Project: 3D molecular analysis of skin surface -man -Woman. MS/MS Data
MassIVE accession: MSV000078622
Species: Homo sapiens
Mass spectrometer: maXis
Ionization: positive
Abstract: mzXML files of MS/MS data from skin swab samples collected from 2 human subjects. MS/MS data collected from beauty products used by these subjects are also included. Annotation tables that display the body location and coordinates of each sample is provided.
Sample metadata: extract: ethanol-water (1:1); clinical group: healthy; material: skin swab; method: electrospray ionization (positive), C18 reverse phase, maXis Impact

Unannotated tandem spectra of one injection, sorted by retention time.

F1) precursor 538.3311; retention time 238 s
122.030 39
183.056 37
209.095 48
245.058 37
251.146 39
284.189 42
310.209 36
355.216 38
392.228 39
419.176 36
423.155 37
517.928 41
523.595 40
525.949 36
531.285 37
531.928 37
535.325 42
538.329 100

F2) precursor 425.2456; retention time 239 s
110.043 57
123.050 47
135.116 66
225.113 51
232.122 48
299.109 52
305.129 58
328.103 54
333.108 51
333.857 53
359.218 76
364.185 53
387.249 49
400.190 52
405.227 62
407.253 56
423.199 79
423.240 100

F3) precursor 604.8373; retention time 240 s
221.144 25
273.089 22
276.057 23
303.120 20
306.129 21
359.188 21
365.138 36
373.196 26
520.849 24
551.106 21
556.052 35
565.719 20
584.920 21
585.233 23
588.145 24
602.681 20
602.842 29
604.835 100

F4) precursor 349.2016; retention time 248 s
107.084 63
131.084 74
143.035 63
145.015 81
173.063 66
193.051 81
199.148 61
211.071 61
211.140 79
251.165 68
271.113 69
276.210 71
293.136 63
315.270 82
324.666 64
331.182 66
347.144 100
347.193 68

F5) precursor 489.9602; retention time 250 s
133.072 47
139.052 50
146.091 47
155.100 53
164.083 61
199.122 85
221.137 47
232.134 50
243.153 89
254.145 89
269.336 49
279.839 52
287.175 68
302.122 48
338.858 100
353.897 58
462.272 50
489.962 82

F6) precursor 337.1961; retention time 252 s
91.058 44
109.101 46
122.004 48
139.038 44
147.173 49
161.099 38
209.075 41
227.142 48
232.213 39
245.058 50
264.103 57
268.077 57
271.090 47
303.320 44
318.221 41
335.179 49
335.231 53
337.199 100

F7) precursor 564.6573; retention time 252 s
184.073 26
253.074 25
281.167 30
295.188 29
305.152 40
349.205 28
368.199 30
374.066 28
382.871 26
390.078 26
418.292 26
436.191 34
449.207 25
528.243 27
562.292 27
562.640 28
562.995 33
564.656 100

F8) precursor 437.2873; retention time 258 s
100.127 12
131.054 17
133.085 13
195.071 13
213.099 14
223.130 14
275.153 12
303.184 12
319.208 16
357.145 12
371.232 12
379.112 20
384.191 16
434.738 16
434.970 18
435.225 45
435.268 19
437.283 100

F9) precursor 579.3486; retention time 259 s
166.085 40
178.054 38
221.127 38
239.130 35
243.140 38
265.167 68
287.176 39
335.185 52
344.878 48
442.256 36
502.962 41
507.293 36
525.296 37
571.565 36
576.650 40
577.331 64
577.678 52
579.344 100

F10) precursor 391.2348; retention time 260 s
153.078 31
161.099 26
185.135 26
203.125 37
211.111 24
212.075 27
217.090 28
217.141 29
222.252 25
227.131 42
232.110 26
245.133 41
327.087 28
355.209 31
373.216 100
383.213 30
389.192 35
391.236 40

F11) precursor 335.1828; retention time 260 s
135.037 17
137.052 13
145.101 15
165.094 18
177.055 15
205.090 22
218.153 11
226.965 11
239.956 13
245.089 13
247.089 16
253.153 12
277.174 37
288.138 13
296.084 16
317.202 13
333.200 20
335.184 100

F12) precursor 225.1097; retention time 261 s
83.869 21
97.900 26
135.120 31
177.097 23
179.140 38
182.088 26
186.101 17
205.125 21
206.830 33
209.084 7
209.158 29
223.120 23
225.108 100
